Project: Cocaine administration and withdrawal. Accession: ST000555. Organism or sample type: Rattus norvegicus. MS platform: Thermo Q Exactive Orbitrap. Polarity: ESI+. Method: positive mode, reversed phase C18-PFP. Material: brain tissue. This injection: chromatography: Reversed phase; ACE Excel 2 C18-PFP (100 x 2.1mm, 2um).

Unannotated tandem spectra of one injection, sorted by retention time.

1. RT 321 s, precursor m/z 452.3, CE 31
145.0 11
146.0 5
216.8 7
217.8 4
289.1 17
290.0 20
362.0 6
433.4 13
434.0 100
435.0 5

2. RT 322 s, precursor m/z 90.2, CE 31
61.0 33
62.0 100
72.0 90
73.1 4

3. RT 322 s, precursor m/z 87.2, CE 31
55.1 100
57.2 8
69.2 60

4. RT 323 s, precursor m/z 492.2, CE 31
381.4 23
427.0 68
432.4 20
444.6 33
459.1 60
461.2 21
473.2 40
474.2 20
475.1 100
483.3 22

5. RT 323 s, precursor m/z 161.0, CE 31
114.2 39
116.9 94
118.0 29
119.1 25
128.1 67
129.0 100
131.8 28
133.0 37
142.0 30
143.1 58

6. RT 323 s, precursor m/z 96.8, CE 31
55.2 75
69.1 77
79.1 100

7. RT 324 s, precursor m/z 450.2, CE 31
145.0 21
215.9 3
216.8 12
288.4 5
289.0 34
360.9 8
432.9 100

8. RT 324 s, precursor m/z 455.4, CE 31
283.2 3
313.3 4
318.1 5
419.4 2
422.2 3
423.4 8
437.1 100
438.1 14
455.5 2

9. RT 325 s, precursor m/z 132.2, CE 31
86.1 100
89.1 3
104.1 2

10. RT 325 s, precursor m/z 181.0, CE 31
116.1 2
132.3 5
133.2 59
134.1 100
135.1 19
148.9 6
161.0 3
162.0 4
163.1 6

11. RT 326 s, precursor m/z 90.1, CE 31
59.8 6
60.8 16
61.9 100
72.0 89
73.1 6
90.2 9

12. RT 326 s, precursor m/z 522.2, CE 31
216.7 16
288.9 53
360.9 16
391.3 3
433.0 12
504.3 16
505.0 100

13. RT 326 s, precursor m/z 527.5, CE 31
291.1 17
291.7 16
455.6 16
471.1 21
481.1 41
482.2 18
495.1 24
509.0 100
510.2 17
527.3 90

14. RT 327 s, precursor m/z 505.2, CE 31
239.6 49
448.7 51
473.2 100
474.6 77
475.4 50
477.5 87
485.3 61
487.4 100
491.1 74
495.5 52

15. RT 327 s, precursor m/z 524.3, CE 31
216.7 9
217.7 5
288.4 5
289.1 18
289.9 26
361.8 12
434.0 10
505.4 23
506.1 100
507.2 6

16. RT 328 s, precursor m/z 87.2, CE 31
55.2 100
57.2 6
69.1 53

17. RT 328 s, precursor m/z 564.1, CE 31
243.2 16
425.4 12
491.4 14
503.3 30
521.8 12
530.6 20
531.5 26
545.2 41
547.1 31
562.5 100

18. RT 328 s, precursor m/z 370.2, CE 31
135.1 54
161.2 79
189.2 65
203.2 67
215.1 60
243.2 100
257.3 54
259.2 62
287.2 56
353.1 66

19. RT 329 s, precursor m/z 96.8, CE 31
55.1 66
67.0 19
68.5 27
69.2 100
78.9 70

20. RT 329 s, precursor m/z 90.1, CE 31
55.1 2
58.2 6
59.7 3
60.6 12
61.5 46
62.1 48
72.1 100
73.2 7

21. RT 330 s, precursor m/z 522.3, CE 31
184.2 17
216.6 13
288.3 6
288.9 41
360.4 3
361.0 8
433.0 11
504.1 7
504.9 100

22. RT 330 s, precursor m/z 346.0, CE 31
285.0 7
286.0 2
311.2 26
313.1 13
314.0 3
315.1 4
327.2 4
328.5 8
329.1 100

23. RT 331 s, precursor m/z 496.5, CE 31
184.0 36
478.3 100
479.3 9

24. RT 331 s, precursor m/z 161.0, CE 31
114.0 2
115.1 3
117.1 8
118.1 3
128.2 9
129.0 100
133.2 5
142.1 4
143.1 8
144.2 2

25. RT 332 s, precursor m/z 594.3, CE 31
216.9 10
288.3 12
289.0 63
360.1 5
360.9 21
432.2 6
433.0 21
505.0 14
576.5 19
577.1 100

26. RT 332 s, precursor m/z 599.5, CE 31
243.3 16
362.9 27
528.5 16
539.5 15
549.2 23
552.7 18
568.1 14
581.0 100
582.4 16
599.5 60

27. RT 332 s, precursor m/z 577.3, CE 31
265.3 38
517.2 74
518.2 42
527.4 49
544.0 72
544.8 45
545.6 38
558.4 100
560.5 40
577.5 51

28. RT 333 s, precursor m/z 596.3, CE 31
288.4 9
289.0 31
290.0 24
361.0 10
361.9 12
432.9 9
433.9 14
505.9 13
577.3 31
578.1 100

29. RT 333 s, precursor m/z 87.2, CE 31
55.1 100
57.2 8
69.0 47

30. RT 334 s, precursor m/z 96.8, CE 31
55.1 100
67.2 34
69.3 78
79.1 36

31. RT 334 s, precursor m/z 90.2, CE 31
58.1 6
60.4 9
61.2 25
62.0 88
72.1 100
73.2 4
90.1 5

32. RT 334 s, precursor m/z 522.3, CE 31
208.3 5
216.9 7
288.5 12
289.1 32
361.0 10
433.3 5
489.3 6
503.5 8
504.2 7
504.9 100

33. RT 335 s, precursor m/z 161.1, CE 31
117.1 4
129.0 100
143.1 4

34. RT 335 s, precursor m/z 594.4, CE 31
216.8 13
288.5 16
289.1 46
360.8 17
432.5 9
433.1 13
505.1 10
561.3 16
576.4 13
577.0 100

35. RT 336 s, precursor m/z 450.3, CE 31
145.0 16
216.1 5
216.9 6
288.8 36
360.5 7
361.1 4
417.3 6
419.3 3
431.2 5
432.9 100

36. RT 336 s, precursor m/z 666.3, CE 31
289.0 87
360.9 25
431.2 16
433.0 35
504.9 24
576.3 9
577.2 12
647.6 12
648.3 11
649.1 100

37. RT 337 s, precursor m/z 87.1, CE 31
55.1 100
57.1 10
69.1 46

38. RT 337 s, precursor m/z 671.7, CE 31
289.6 37
290.6 39
303.2 85
350.0 47
367.6 60
599.4 35
603.2 36
614.8 78
640.6 34
652.9 100

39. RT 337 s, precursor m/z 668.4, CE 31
289.0 38
289.9 28
360.9 14
362.0 13
432.9 14
434.0 21
505.9 19
578.0 11
649.3 13
650.1 100

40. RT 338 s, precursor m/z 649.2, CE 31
321.4 22
393.3 12
588.9 10
603.7 9
616.3 14
617.5 14
619.4 12
630.6 16
631.5 10
647.7 100

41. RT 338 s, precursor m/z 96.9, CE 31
55.1 14
69.2 38
79.2 100

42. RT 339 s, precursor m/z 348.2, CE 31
223.0 68
277.3 29
297.3 29
315.2 48
317.2 36
319.0 33
329.2 100
330.5 88
331.2 66
343.3 51

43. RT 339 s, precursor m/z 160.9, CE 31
114.1 2
117.1 6
128.0 8
129.1 100
133.2 3
142.0 4
143.1 8

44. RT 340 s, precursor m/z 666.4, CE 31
216.7 14
288.9 90
360.8 37
369.4 7
432.8 38
504.9 26
576.2 7
577.1 17
648.4 24
649.2 100

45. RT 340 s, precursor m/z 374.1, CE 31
339.2 28
341.2 3
355.2 2
357.1 100

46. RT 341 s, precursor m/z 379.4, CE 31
145.1 20
216.7 7
288.4 6
289.0 27
318.9 9
346.4 9
347.5 14
360.9 100
362.0 36
370.7 5

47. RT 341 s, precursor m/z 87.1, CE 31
55.2 100
57.2 9
69.1 53
87.1 3

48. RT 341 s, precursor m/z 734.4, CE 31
471.1 34
645.5 46
670.7 41
687.4 25
701.5 85
702.6 54
703.6 62
714.6 29
715.5 100
716.6 62

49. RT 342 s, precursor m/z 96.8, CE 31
55.2 64
64.9 23
69.0 100
79.1 9

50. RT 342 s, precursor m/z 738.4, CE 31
288.9 100
360.3 12
361.0 29
432.9 46
504.9 37
576.3 7
577.1 20
649.1 17
720.4 12
721.1 86

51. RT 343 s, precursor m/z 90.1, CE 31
58.1 3
61.3 22
62.1 64
72.1 100
73.1 5

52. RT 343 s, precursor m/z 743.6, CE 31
290.0 27
595.3 40
639.8 24
657.5 21
671.8 26
672.6 22
711.3 44
725.0 100
725.7 25
743.7 20

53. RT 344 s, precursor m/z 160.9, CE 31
114.1 3
115.1 3
117.1 10
119.2 2
128.2 14
129.0 100
133.1 4
142.2 5
143.1 10
144.1 2

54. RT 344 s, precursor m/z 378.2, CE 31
145.1 12
180.9 14
216.1 7
216.9 13
225.3 11
289.0 21
345.2 7
346.3 10
347.2 9
360.9 100

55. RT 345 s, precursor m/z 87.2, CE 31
55.1 100
57.2 10
69.1 70

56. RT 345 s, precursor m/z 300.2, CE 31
156.0 4
249.2 5
255.1 9
267.1 31
268.1 6
269.0 10
271.0 16
281.2 10
283.0 100
285.0 5

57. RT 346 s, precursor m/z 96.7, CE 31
51.0 12
55.1 100
68.2 21
70.3 34
97.1 29

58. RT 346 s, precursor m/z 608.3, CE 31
551.1 4
558.4 3
559.4 10
575.4 7
576.5 3
588.8 3
589.5 9
590.2 52
591.2 100
596.1 3

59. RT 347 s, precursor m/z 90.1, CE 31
56.1 2
58.3 6
60.7 7
61.4 4
62.0 65
72.1 100
73.2 9

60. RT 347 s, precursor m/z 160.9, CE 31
116.9 5
128.1 8
129.0 100
133.2 2
142.1 4
143.1 7

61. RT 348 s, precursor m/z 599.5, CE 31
279.4 16
312.3 15
549.3 27
566.1 45
567.3 22
580.7 44
581.3 100
582.4 25
583.7 13
599.5 16

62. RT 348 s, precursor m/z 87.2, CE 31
55.1 100
57.2 7
59.2 3
69.2 61

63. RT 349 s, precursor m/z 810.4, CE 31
288.9 100
361.0 40
432.0 24
432.9 49
505.0 42
552.4 29
577.2 21
749.5 24
792.5 20
793.2 69

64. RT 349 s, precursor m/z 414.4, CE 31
171.0 11
189.1 13
295.3 10
301.2 100
302.2 14
369.2 10
371.3 17
381.2 21
382.3 9
383.4 9

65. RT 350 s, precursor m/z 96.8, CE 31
55.3 65
67.1 26
69.2 100
79.3 29

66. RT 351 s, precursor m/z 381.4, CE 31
181.1 27
321.1 23
325.3 34
337.4 24
339.2 39
340.3 20
348.3 41
349.2 66
362.4 32
363.4 100

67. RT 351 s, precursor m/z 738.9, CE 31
473.3 54
597.6 38
674.5 100
679.6 47
695.2 38
705.3 83
706.4 71
707.6 43
720.9 95
721.5 47

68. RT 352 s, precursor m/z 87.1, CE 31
55.1 100
57.2 9
69.1 53
87.1 2

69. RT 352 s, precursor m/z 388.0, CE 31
327.0 36
341.3 21
345.3 29
355.2 33
356.1 32
359.0 100
361.0 22
369.2 24
370.8 57
371.5 44

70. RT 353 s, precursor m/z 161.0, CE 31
117.2 3
129.0 100
143.0 3

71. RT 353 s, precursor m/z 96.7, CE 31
55.3 40
67.0 22
69.2 100
79.2 81

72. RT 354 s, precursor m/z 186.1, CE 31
110.1 100
111.1 13
139.1 10
153.0 41
154.0 19
155.0 7
157.1 9
167.1 65
168.1 26
169.1 38

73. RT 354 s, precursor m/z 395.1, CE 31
152.2 6
153.1 100
264.1 11
264.9 37
362.6 3
377.3 4

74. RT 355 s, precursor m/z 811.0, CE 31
417.3 100

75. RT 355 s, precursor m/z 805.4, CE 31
476.4 51
730.5 43
743.8 100
749.7 47
773.2 85
773.9 82
785.7 53
787.1 70
788.2 47
803.9 98

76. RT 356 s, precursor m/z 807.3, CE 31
565.0 46
608.7 53
662.1 42
676.9 39
734.7 48
746.0 46
779.5 100
785.3 65
788.0 68
789.3 66

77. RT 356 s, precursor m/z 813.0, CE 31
417.3 100
418.3 12

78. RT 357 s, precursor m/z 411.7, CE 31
131.0 35
148.4 39
341.1 39
350.9 35
366.9 39
380.9 82
382.8 100
384.2 70
393.2 74
411.5 40

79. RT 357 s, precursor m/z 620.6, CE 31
311.3 11
366.1 12
367.1 30
367.9 10
422.1 58
422.8 18
423.4 100
465.1 12
577.2 36
579.3 9

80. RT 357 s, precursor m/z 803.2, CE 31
588.3 42
605.5 46
611.4 86
616.6 60
622.3 48
742.7 100
769.6 41
771.0 64
783.7 44
786.7 60

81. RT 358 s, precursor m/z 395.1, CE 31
153.0 100
264.7 34

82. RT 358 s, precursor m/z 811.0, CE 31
417.2 100

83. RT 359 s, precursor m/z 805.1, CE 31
649.9 61
716.1 46
758.7 50
760.4 54
771.0 57
771.7 100
772.9 55
775.5 54
787.3 56
788.3 80

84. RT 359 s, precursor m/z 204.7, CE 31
149.1 8
158.1 6
160.0 11
161.1 100
170.1 7
173.0 10
176.9 8
179.0 17
186.2 17
187.2 28

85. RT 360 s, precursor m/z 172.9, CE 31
141.0 100

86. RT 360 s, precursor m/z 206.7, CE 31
151.1 23
161.1 45
162.1 41
163.0 77
174.0 100
175.0 62
177.0 56
179.0 45
188.1 29
189.2 52

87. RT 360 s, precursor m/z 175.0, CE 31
142.2 4
142.9 100

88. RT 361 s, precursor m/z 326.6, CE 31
294.7 100
312.7 8

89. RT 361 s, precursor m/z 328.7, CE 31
296.7 100
314.0 3
314.6 7

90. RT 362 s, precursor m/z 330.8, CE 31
297.7 31
298.8 100
315.7 4
316.6 9

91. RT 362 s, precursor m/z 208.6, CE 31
162.9 20
165.1 25
167.1 22
176.1 30
177.0 87
179.0 100
181.1 18
190.2 20
191.2 38
195.1 23

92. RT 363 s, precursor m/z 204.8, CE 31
158.1 4
160.0 6
161.0 100
170.1 6
171.9 4
173.0 8
177.1 4
178.9 28
186.1 7
187.1 18

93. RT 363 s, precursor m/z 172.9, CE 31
141.0 100

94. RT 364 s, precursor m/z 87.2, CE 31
55.1 100
56.4 2
57.2 9
69.1 55

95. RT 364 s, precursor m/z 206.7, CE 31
161.0 4
163.0 7
174.0 100
175.0 12
177.0 6
179.2 4
188.2 6
189.1 10
191.3 9
192.0 6

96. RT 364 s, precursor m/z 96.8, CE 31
55.2 100
69.1 84
78.9 82

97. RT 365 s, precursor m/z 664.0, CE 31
383.3 8
483.3 12
551.1 40
607.3 100
608.2 9
617.4 10
620.5 9
631.4 15
644.7 15
645.5 32

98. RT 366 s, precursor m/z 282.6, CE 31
153.1 23
177.1 18
237.0 40
239.0 29
249.9 69
251.0 89
253.1 23
264.1 27
265.1 100
267.0 17

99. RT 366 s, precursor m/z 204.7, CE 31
158.0 5
159.0 5
160.1 7
160.9 100
170.0 7
172.0 14
177.0 5
179.0 27
186.1 24
187.1 39

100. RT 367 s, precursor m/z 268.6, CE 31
221.9 26
223.0 67
223.9 33
224.9 100
236.0 42
237.1 48
241.1 25
250.0 26
251.2 44
253.5 23
